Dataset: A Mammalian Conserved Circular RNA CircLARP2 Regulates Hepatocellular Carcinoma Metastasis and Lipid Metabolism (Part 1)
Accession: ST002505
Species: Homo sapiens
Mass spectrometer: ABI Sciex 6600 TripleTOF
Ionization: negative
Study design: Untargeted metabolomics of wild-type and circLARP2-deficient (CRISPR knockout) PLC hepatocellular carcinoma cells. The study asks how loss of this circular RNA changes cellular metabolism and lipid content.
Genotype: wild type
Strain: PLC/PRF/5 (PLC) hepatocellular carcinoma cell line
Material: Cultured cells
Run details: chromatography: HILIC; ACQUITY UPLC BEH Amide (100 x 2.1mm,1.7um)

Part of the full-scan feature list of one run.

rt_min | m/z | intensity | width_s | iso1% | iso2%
2.97 | 236.106 | 1.8e5 | 13 | - | -
2.97 | 550.866 | 1.6e5 | 36 | - | -
2.97 | 416.897 | 1.2e5 | 13 | - | -
2.97 | 221.155 | 1.2e5 | 13 | - | -
2.97 | 384.887 | 1.1e5 | 16 | - | -
2.99 | 474.194 | 9.2e5 | 12 | 29 | -
2.99 | 255.234 | 8.0e5 | 6 | 18 | -
2.99 | 401.292 | 6.1e5 | 7 | 26 | -
2.99 | 445.240 | 3.4e5 | 9 | 23 | -
2.99 | 414.891 | 2.7e5 | 31 | - | -
2.99 | 362.942 | 2.5e5 | 18 | 20 | 19
2.99 | 542.181 | 2.4e5 | 9 | 24 | -
2.99 | 248.910 | 2.3e5 | 20 | - | -
2.99 | 254.927 | 2.2e5 | 15 | - | -
2.99 | 419.241 | 2.1e5 | 9 | - | -
2.99 | 254.918 | 2.0e5 | 24 | - | -
2.99 | 403.266 | 2.0e5 | 9 | 30 | -
2.99 | 356.925 | 2.0e5 | 23 | - | -
2.99 | 735.523 | 1.9e5 | 7 | 38 | -
2.99 | 332.923 | 1.9e5 | 25 | - | -
2.99 | 316.888 | 1.8e5 | 17 | - | -
2.99 | 712.461 | 1.7e5 | 5 | 40 | -
2.99 | 264.935 | 1.7e5 | 16 | - | -
2.99 | 598.857 | 1.5e5 | 13 | - | -
2.99 | 672.140 | 1.4e5 | 9 | - | -
2.99 | 301.218 | 1.3e5 | 7 | - | -
2.99 | 412.194 | 1.1e5 | 16 | - | -
2.99 | 610.169 | 1.1e5 | 10 | - | -
2.99 | 297.244 | 1.1e5 | 12 | - | -
2.99 | 311.203 | 1.1e5 | 25 | - | -
3.00 | 667.536 | 8.3e5 | 7 | 39 | 11
3.00 | 321.206 | 8.0e5 | 6 | 22 | -
3.00 | 383.177 | 6.7e5 | 6 | 23 | -
3.00 | 278.916 | 3.4e5 | 15 | - | -
3.00 | 451.164 | 3.1e5 | 7 | 30 | -
3.00 | 389.194 | 2.5e5 | 6 | - | -
3.00 | 666.539 | 2.1e5 | 6 | - | -
3.00 | 587.140 | 2.1e5 | 6 | - | -
3.00 | 583.496 | 1.9e5 | 6 | - | -
3.00 | 444.317 | 1.7e5 | 10 | 38 | -
